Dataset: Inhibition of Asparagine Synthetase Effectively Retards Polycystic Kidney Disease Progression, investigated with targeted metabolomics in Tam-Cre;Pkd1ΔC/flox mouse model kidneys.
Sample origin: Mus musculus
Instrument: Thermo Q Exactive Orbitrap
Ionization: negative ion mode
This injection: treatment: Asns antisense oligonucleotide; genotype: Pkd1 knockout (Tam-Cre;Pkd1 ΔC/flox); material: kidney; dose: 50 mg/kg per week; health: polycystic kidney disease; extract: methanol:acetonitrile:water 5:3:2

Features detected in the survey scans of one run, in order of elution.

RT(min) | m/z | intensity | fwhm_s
0.52 | 194.906 | 3.7e5 | 18
0.52 | 160.936 | 6.2e4 | 3
0.53 | 216.854 | 1.6e5 | 2
0.53 | 173.009 | 2.5e5 | 1
0.53 | 196.976 | 2.4e5 | 1
0.53 | 579.027 | 2.3e5 | 2
0.53 | 371.538 | 1.6e5 | 2
0.53 | 96.960 | 1.6e5 | 1
0.53 | 78.959 | 1.6e5 | 1
0.53 | 289.010 | 1.3e5 | 2
0.53 | 369.590 | 1.3e5 | 2
0.53 | 174.955 | 1.3e5 | 14
0.53 | 356.387 | 8.9e4 | 2
0.53 | 390.568 | 6.9e4 | 1
0.53 | 563.044 | 6.0e4 | 2
0.53 | 354.025 | 5.5e4 | 2
0.54 | 147.030 | 3.1e5 | 1
0.54 | 230.530 | 1.6e5 | 2
0.54 | 633.127 | 3.2e5 | 2
0.54 | 280.450 | 2.9e5 | 2
0.54 | 587.029 | 8.0e4 | 2
0.54 | 443.055 | 5.6e4 | 1
0.54 | 273.966 | 5.3e4 | 2
0.55 | 742.068 | 4.5e5 | 2
0.55 | 174.041 | 4.0e5 | 1
0.55 | 505.989 | 3.8e5 | 2
0.55 | 402.995 | 3.5e5 | 3
0.55 | 354.061 | 2.5e5 | 3
0.55 | 667.064 | 2.3e5 | 2
0.55 | 628.056 | 1.3e5 | 2
0.55 | 284.911 | 1.0e5 | 2
0.55 | 348.001 | 8.3e4 | 1
0.55 | 266.900 | 7.8e4 | 2
0.55 | 319.115 | 7.3e4 | 3
0.55 | 235.987 | 6.7e4 | 2
0.55 | 182.997 | 5.7e4 | 2
0.55 | 73.030 | 6.3e5 | 1
0.55 | 629.135 | 3.8e5 | 2
0.55 | 68.014 | 3.1e5 | 6
0.55 | 333.029 | 2.9e5 | 2
0.55 | 86.025 | 2.5e5 | 4
0.55 | 275.089 | 2.4e5 | 2
0.55 | 280.949 | 2.1e5 | 2
0.55 | 67.342 | 2.0e5 | 2
0.55 | 96.970 | 2.0e5 | 2
0.55 | 435.119 | 1.6e5 | 2
0.55 | 351.098 | 1.6e5 | 2
0.55 | 166.975 | 1.5e5 | 3
0.55 | 224.023 | 1.2e5 | 3
0.55 | 334.026 | 1.1e5 | 3
0.55 | 316.060 | 1.1e5 | 2
0.55 | 282.020 | 1.1e5 | 2
0.55 | 152.986 | 1.0e5 | 3
0.55 | 135.018 | 9.8e4 | 4
0.55 | 272.000 | 9.4e4 | 2
0.55 | 115.076 | 9.4e4 | 8
0.55 | 318.094 | 9.0e4 | 2
0.55 | 195.992 | 8.3e4 | 2
0.55 | 536.069 | 6.1e4 | 2
0.55 | 191.997 | 5.8e4 | 1
0.55 | 386.095 | 5.2e4 | 2
0.56 | 306.961 | 4.9e5 | 2
0.56 | 74.025 | 3.9e5 | 11
0.56 | 338.066 | 3.6e5 | 3
0.56 | 210.029 | 3.3e5 | 2
0.56 | 216.945 | 3.0e5 | 2
0.56 | 67.905 | 2.6e5 | 2
0.56 | 168.981 | 1.6e5 | 3
0.56 | 535.037 | 1.2e5 | 2
0.56 | 292.945 | 9.0e4 | 2
0.56 | 310.531 | 8.0e4 | 2
0.56 | 261.073 | 8.0e4 | 2
0.56 | 709.112 | 8.0e4 | 1
0.56 | 248.935 | 7.9e4 | 2
0.56 | 156.030 | 7.6e4 | 4
0.56 | 330.131 | 6.9e4 | 2
0.56 | 338.049 | 6.9e4 | 2
0.56 | 246.955 | 6.5e4 | 2
0.56 | 634.130 | 6.3e4 | 2
0.56 | 331.126 | 6.1e4 | 2
0.56 | 144.960 | 6.0e4 | 2
0.56 | 138.971 | 5.7e4 | 2
0.56 | 386.033 | 5.4e4 | 2
0.56 | 229.047 | 5.4e4 | 1
0.56 | 115.051 | 3.8e5 | 28
0.56 | 232.940 | 2.5e5 | 2
0.56 | 246.939 | 2.1e5 | 2
0.56 | 442.017 | 1.6e5 | 2
0.56 | 202.950 | 1.4e5 | 2
0.56 | 145.051 | 1.3e5 | 4
0.56 | 307.958 | 1.1e5 | 2
0.56 | 588.075 | 1.1e5 | 2
0.56 | 347.068 | 8.8e4 | 2
0.56 | 448.004 | 7.4e4 | 2
0.56 | 112.937 | 7.0e4 | 2
0.56 | 248.955 | 7.0e4 | 2
0.56 | 336.016 | 6.8e4 | 2
0.56 | 332.021 | 6.6e4 | 3
0.57 | 247.039 | 2.1e5 | 4
0.57 | 298.070 | 1.7e5 | 2
0.57 | 158.939 | 8.4e4 | 3
0.57 | 101.061 | 7.7e4 | 9
0.57 | 604.070 | 6.3e4 | 1
0.57 | 429.128 | 6.2e4 | 2
0.57 | 541.963 | 6.1e4 | 2
0.57 | 190.036 | 6.1e4 | 3
0.57 | 542.961 | 5.9e4 | 1
0.57 | 232.960 | 5.6e4 | 2
0.57 | 261.038 | 5.1e5 | 3
0.57 | 270.932 | 3.4e5 | 2
0.57 | 336.062 | 1.8e5 | 2
0.57 | 558.064 | 1.6e5 | 2
0.57 | 174.947 | 1.4e5 | 1
0.57 | 300.049 | 2.5e5 | 3
0.57 | 709.122 | 2.3e5 | 2
0.57 | 212.910 | 1.3e5 | 1
0.57 | 283.070 | 9.0e4 | 4
0.57 | 213.908 | 8.1e4 | 1
0.57 | 431.036 | 7.3e4 | 2
0.57 | 214.996 | 7.2e4 | 1
0.57 | 422.954 | 5.5e4 | 1
0.58 | 289.033 | 2.6e5 | 3
0.58 | 88.040 | 2.0e5 | 1
0.58 | 523.999 | 1.9e5 | 2
0.58 | 305.028 | 1.9e5 | 2
0.58 | 209.013 | 1.7e5 | 3
0.58 | 356.999 | 1.5e5 | 2
0.58 | 326.989 | 1.2e5 | 2
0.58 | 319.044 | 1.2e5 | 2
0.58 | 240.547 | 9.4e4 | 2
0.58 | 357.083 | 9.3e4 | 3
0.58 | 198.017 | 5.7e4 | 2
0.58 | 229.012 | 6.4e5 | 3
0.58 | 309.088 | 6.0e5 | 2
0.58 | 305.045 | 5.0e5 | 2
0.58 | 111.009 | 4.7e5 | 4
0.58 | 333.059 | 3.5e5 | 2
0.58 | 193.035 | 2.9e5 | 1
0.58 | 523.058 | 1.9e5 | 2
0.58 | 204.004 | 1.9e5 | 2
0.58 | 304.044 | 1.8e5 | 2
0.58 | 251.989 | 1.6e5 | 2
0.58 | 495.042 | 1.5e5 | 2
0.58 | 547.121 | 1.5e5 | 3
0.58 | 580.079 | 1.4e5 | 2
0.58 | 407.064 | 1.4e5 | 2
0.58 | 205.035 | 1.3e5 | 2
0.58 | 533.106 | 1.2e5 | 2
0.58 | 210.931 | 1.1e5 | 1
0.58 | 341.004 | 5.8e4 | 1
0.58 | 325.083 | 5.4e4 | 1
0.59 | 343.020 | 3.3e5 | 2
0.59 | 188.056 | 2.8e5 | 4
0.59 | 243.027 | 2.7e5 | 3
0.59 | 266.005 | 2.2e5 | 2
0.59 | 314.905 | 2.0e5 | 2
0.59 | 216.928 | 1.5e5 | 2
0.59 | 287.125 | 1.3e5 | 2
0.59 | 367.065 | 1.1e5 | 1
0.59 | 366.960 | 1.1e5 | 2
0.59 | 304.115 | 9.2e4 | 1
0.59 | 487.100 | 8.6e4 | 1
0.59 | 196.951 | 8.2e4 | 1
0.59 | 420.022 | 7.4e4 | 2
0.59 | 202.072 | 6.9e4 | 3
0.59 | 230.007 | 6.5e5 | 2
0.59 | 292.923 | 6.0e5 | 2
0.59 | 196.895 | 5.6e5 | 3
0.59 | 335.075 | 2.8e5 | 2
0.59 | 274.105 | 2.5e5 | 3
0.59 | 208.962 | 1.8e5 | 2
0.59 | 318.060 | 1.7e5 | 2
0.59 | 640.141 | 1.2e5 | 1
0.59 | 494.092 | 1.1e5 | 1
0.59 | 417.057 | 1.1e5 | 1
0.59 | 378.098 | 9.1e4 | 1
0.59 | 683.054 | 7.7e4 | 1
0.60 | 246.992 | 6.5e5 | 2
0.60 | 102.056 | 5.7e5 | 2
0.60 | 454.076 | 5.2e5 | 2
0.60 | 322.045 | 4.3e5 | 2
0.60 | 261.029 | 4.1e5 | 2
0.60 | 203.067 | 3.3e5 | 2
0.60 | 290.099 | 3.2e5 | 2
0.60 | 384.037 | 3.0e5 | 2
0.60 | 460.028 | 2.9e5 | 1
0.60 | 253.050 | 2.8e5 | 2
0.60 | 475.989 | 2.6e5 | 1
0.60 | 241.012 | 2.5e5 | 2
0.60 | 572.080 | 2.4e5 | 2
0.60 | 275.125 | 2.3e5 | 3
0.60 | 585.077 | 2.3e5 | 2
0.60 | 560.140 | 2.2e5 | 2
0.60 | 98.974 | 2.1e5 | 2
0.60 | 342.060 | 2.1e5 | 2
0.60 | 239.034 | 2.1e5 | 2
0.60 | 271.105 | 2.0e5 | 2
0.60 | 317.110 | 2.0e5 | 2
0.60 | 378.013 | 2.0e5 | 2
0.60 | 427.089 | 2.0e5 | 1
